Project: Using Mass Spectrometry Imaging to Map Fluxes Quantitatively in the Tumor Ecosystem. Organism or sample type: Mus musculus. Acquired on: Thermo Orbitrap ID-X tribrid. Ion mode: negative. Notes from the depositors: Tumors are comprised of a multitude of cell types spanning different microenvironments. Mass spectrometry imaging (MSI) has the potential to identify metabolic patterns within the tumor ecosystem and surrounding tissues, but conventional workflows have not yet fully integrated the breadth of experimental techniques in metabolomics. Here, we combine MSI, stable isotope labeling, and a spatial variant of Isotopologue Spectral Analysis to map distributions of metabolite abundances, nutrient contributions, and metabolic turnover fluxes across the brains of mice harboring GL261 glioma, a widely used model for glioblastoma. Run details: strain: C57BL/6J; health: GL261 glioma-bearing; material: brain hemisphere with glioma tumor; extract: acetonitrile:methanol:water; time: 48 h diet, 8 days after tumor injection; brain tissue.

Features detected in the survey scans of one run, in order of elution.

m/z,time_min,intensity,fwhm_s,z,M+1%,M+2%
87.009,4.09,7.9e3,16,-,-,-
92.022,4.09,6.8e3,15,-,-,-
195.811,4.09,6.6e3,11,-,-,-
134.074,4.09,6.4e3,11,-,-,-
160.098,4.09,5.6e3,16,-,-,-
307.104,4.09,2.8e3,7,-,-,-
189.000,4.09,2.3e3,16,-,-,-
136.071,4.09,2.0e3,9,-,-,-
419.107,4.09,1.8e3,7,-,-,-
478.163,4.09,1.6e3,14,-,-,-
708.351,4.12,2.4e4,12,3,107,-
126.905,4.12,2.3e4,31,-,-,-
142.998,4.12,1.3e4,13,-,-,-
132.868,4.12,1.2e4,9,-,-,-
470.189,4.12,1.0e4,11,-,-,-
132.900,4.12,9.4e3,11,-,-,-
202.109,4.12,8.1e3,18,-,-,-
78.967,4.12,7.5e3,9,-,-,-
94.983,4.12,5.1e3,22,-,-,-
204.088,4.12,3.6e3,18,-,-,-
178.064,4.12,3.4e3,9,-,-,-
384.153,4.12,3.4e3,11,-,-,-
121.041,4.12,2.8e3,12,-,-,-
124.988,4.12,2.2e3,11,-,-,-
707.679,4.12,2.1e3,23,-,-,-
114.020,4.12,2.1e3,137,-,-,-
188.093,4.12,2.0e3,22,-,-,-
129.039,4.12,1.8e3,18,-,-,-
276.058,4.12,1.6e3,12,-,-,-
112.985,4.14,2.8e4,25,-,-,-
173.009,4.14,1.6e4,30,-,-,-
506.166,4.14,1.4e4,11,1,16,38
147.030,4.14,1.3e4,31,-,-,-
99.926,4.14,1.1e4,25,-,-,-
125.900,4.14,7.7e3,16,-,-,-
350.109,4.14,7.7e3,12,1,19,-
121.029,4.14,7.2e3,46,-,-,-
267.061,4.14,6.7e3,14,-,-,-
289.055,4.14,6.4e3,14,-,-,-
178.051,4.14,5.1e3,159,-,-,-
